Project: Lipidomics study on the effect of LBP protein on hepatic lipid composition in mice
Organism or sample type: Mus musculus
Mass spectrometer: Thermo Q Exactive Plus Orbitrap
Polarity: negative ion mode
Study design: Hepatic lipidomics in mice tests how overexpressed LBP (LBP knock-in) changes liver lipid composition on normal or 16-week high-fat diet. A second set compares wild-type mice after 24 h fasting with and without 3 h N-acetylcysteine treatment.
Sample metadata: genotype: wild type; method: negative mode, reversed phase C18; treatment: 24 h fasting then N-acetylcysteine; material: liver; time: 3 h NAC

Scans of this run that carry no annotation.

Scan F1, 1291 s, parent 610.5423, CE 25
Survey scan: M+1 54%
75.2238 74
87.6545 100
119.6333 77
142.3587 85
208.6096 79

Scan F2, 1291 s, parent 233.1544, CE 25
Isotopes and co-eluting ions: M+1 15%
97.0649 3
99.9246 2
100.9247 4
116.9196 4
117.0630 2
120.1527 2
144.8748 2
159.0658 9
164.9262 3
176.9409 2
187.9346 3
188.9420 8
208.2340 3
233.1542 100

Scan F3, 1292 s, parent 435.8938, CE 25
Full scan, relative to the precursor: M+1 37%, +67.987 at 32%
88.9944 58
132.0592 65
168.0661 60
231.9298 100

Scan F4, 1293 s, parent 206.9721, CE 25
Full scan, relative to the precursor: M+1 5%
110.9346 2
118.9920 13
121.0283 5
161.0244 2
162.9820 100
163.0746 4
163.1118 4
164.8944 2
206.9723 52

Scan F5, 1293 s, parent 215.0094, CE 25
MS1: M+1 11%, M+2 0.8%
214.9706 1
215.0092 100
215.0484 1
215.0584 1
215.1276 1

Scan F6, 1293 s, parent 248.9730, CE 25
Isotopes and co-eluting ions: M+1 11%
112.9846 5
154.9727 1
248.9728 100

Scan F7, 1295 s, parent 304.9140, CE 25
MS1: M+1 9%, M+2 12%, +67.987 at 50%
143.9991 3
146.9607 14
174.9554 100
228.9074 5
301.2126 4
304.9138 4

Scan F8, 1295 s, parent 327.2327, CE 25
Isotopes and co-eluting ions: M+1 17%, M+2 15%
75.0075 50
190.9269 25
231.0965 36
283.2430 37
327.2281 100

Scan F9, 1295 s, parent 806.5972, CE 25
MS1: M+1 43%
90.0977 35
115.9197 100
134.8480 43
158.9759 67
197.2204 38
255.2309 57
424.0844 45
789.6342 40

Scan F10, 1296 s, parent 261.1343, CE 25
125.0963 40
146.9226 23
187.0971 100
261.1360 53

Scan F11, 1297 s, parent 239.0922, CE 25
77.9540 25
102.9555 50
110.9341 36
139.0380 30
195.1388 72
239.0918 100

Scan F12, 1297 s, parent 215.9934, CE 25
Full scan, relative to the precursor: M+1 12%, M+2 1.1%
144.0080 2
157.8619 1
215.9927 100

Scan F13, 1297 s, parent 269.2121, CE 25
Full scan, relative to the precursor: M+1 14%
225.2202 6
269.2118 100

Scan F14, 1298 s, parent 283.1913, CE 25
103.9026 12
107.8744 10
110.8986 11
135.1695 12
265.1814 21
283.1931 100

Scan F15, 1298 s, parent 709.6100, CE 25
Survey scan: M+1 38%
182.9601 55
185.7975 52
264.2419 69
301.2011 92
301.2413 100
435.7321 53
572.3198 63
643.2668 66

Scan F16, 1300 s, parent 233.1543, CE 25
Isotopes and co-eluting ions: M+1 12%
97.0646 4
100.9247 2
116.9198 4
117.9271 2
123.1158 2
159.0652 9
164.9261 3
188.9422 7
233.1543 100

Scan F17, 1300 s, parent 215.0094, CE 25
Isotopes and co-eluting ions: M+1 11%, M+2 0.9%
214.9594 1
215.0092 100
215.0480 1
215.1277 1

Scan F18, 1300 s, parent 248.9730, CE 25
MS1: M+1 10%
112.9844 4
154.9727 1
248.9728 100

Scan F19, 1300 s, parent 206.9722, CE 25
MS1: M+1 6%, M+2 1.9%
118.9918 14
121.0285 5
135.0802 2
162.9820 100
163.0038 2
163.0395 3
163.0745 3
163.1109 4
206.9723 49

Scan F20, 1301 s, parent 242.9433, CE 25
115.0394 3
146.9600 29
167.8283 3
174.9552 100
175.1891 3
225.1487 6

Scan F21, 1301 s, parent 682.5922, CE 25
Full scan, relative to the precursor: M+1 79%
194.2073 94
231.0416 100
447.9396 79
512.0516 73
558.9468 81

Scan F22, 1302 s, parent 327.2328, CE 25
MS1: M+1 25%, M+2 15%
110.9475 27
269.2100 48
283.2429 59
301.2210 100

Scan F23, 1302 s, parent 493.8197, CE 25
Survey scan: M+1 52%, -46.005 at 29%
163.9236 60
177.0203 50
228.1864 100
239.0702 53
467.8723 57

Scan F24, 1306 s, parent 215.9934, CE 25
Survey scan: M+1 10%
144.0079 2
157.8624 1
215.9931 100

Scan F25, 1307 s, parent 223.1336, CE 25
110.9376 18
123.1646 17
161.8844 23
162.8925 49
172.1457 16
176.9792 24
179.0693 22
179.1071 35
181.1234 22
190.8887 30
223.1333 100

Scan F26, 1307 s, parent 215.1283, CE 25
214.9597 1
215.0092 100
215.0479 1
215.0573 1
215.1271 1

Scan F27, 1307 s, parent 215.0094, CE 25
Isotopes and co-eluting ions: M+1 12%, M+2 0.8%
214.9609 1
215.0092 100
215.0481 1
215.0585 1
215.1272 1

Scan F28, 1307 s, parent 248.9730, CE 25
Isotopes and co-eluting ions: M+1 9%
112.9846 4
154.9728 1
180.9118 1
248.9728 100

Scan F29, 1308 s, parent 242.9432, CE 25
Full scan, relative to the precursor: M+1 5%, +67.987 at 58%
146.9604 27
174.9553 100
225.1499 5

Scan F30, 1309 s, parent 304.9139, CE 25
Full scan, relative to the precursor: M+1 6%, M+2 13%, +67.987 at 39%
146.9604 16
165.9520 3
174.9174 3
174.9551 100
228.9102 3
301.2074 3
304.9141 4
